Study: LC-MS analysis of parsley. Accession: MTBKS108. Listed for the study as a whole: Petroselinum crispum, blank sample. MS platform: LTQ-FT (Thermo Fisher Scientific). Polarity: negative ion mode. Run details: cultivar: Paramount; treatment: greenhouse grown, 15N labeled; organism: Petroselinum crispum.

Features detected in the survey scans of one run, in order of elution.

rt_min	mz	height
45.37	561.1832	4.8e4
45.37	425.1458	4.2e4
45.37	997.3208	2.7e4
45.37	549.1833	2.5e4
45.37	813.2026	2.2e4
45.37	497.1670	2.0e4
45.37	819.3299	2.0e4
45.37	565.3237	1.8e4
45.41	465.2713	7.3e4
45.41	953.4976	6.3e4
45.41	1125.2951	5.1e4
45.41	947.3404	4.7e4
45.41	1247.3705	4.0e4
45.41	521.3340	3.9e4
45.41	857.3096	3.2e4
45.41	599.2565	2.8e4
45.41	781.2172	2.5e4
45.41	1277.3800	1.9e4
45.41	807.2944	1.7e4
45.45	913.2632	5.6e4
45.45	345.1561	4.5e4
45.45	849.3415	4.1e4
45.45	1227.3082	4.1e4
45.45	897.4342	3.4e4
45.45	465.1986	3.1e4
45.45	1243.3599	2.5e4
45.45	1105.2325	2.4e4
45.45	741.2624	2.3e4
45.45	895.3812	2.2e4
45.45	683.2204	2.1e4
45.45	897.3615	2.1e4
45.45	525.1836	1.8e4
45.45	407.1118	1.7e4
45.45	967.4769	1.7e4
45.48	933.4343	5.1e4
45.48	995.3055	5.0e4
45.48	659.1838	4.6e4
45.48	927.2783	4.5e4
45.48	847.3257	4.4e4
45.48	877.3712	4.0e4
45.48	1295.4865	3.5e4
45.48	526.2392	3.4e4
45.48	650.0642	3.2e4
45.48	1091.3487	3.2e4
45.48	947.4131	2.9e4
45.48	613.9468	2.8e4
45.48	617.1733	2.4e4
45.48	480.4838	2.3e4
45.48	736.7299	2.2e4
45.48	1095.3216	2.0e4
45.48	959.3769	1.8e4
45.51	633.2413	7.1e4
45.51	325.0932	5.2e4
45.51	827.2631	4.4e4
45.51	589.2510	3.5e4
45.51	863.2022	3.0e4
45.51	1065.4056	2.8e4
45.51	935.3421	2.7e4
45.51	1029.2738	2.5e4
45.51	877.2987	2.5e4
45.51	937.2848	2.2e4
45.54	1045.3431	7.9e4
45.54	1223.2980	6.5e4
45.54	705.1901	6.0e4
45.54	1333.4664	5.1e4
45.54	1071.2874	4.9e4
45.54	1127.3111	3.7e4
45.54	367.0984	2.1e4
45.54	921.2446	1.7e4
45.58	1103.3850	7.0e4
45.58	651.1580	5.0e4
45.58	1117.2910	4.9e4
45.58	1129.3276	4.2e4
45.58	885.3040	3.5e4
45.58	1097.3017	3.2e4
45.58	413.0978	2.8e4
45.62	615.1940	9.8e4
45.62	469.1274	8.6e4
45.62	1235.2994	7.6e4
45.62	621.1473	6.8e4
45.62	1371.4470	6.4e4
45.62	1281.3418	5.8e4
45.62	1175.3347	5.2e4
45.62	901.2690	5.0e4
45.62	690.6674	3.7e4
45.62	824.1743	3.7e4
45.62	480.4691	3.4e4
45.62	552.5375	3.4e4
45.62	1105.0461	3.1e4
45.62	850.0374	2.6e4
45.62	1087.3170	2.5e4
45.62	442.0295	2.4e4
45.62	881.2784	2.2e4
45.62	409.2865	1.9e4
45.62	881.2887	1.9e4
45.62	356.4748	1.7e4
45.62	650.0167	1.7e4
45.62	881.1642	1.7e4
45.66	1409.4269	8.9e4
45.66	470.1317	5.1e4
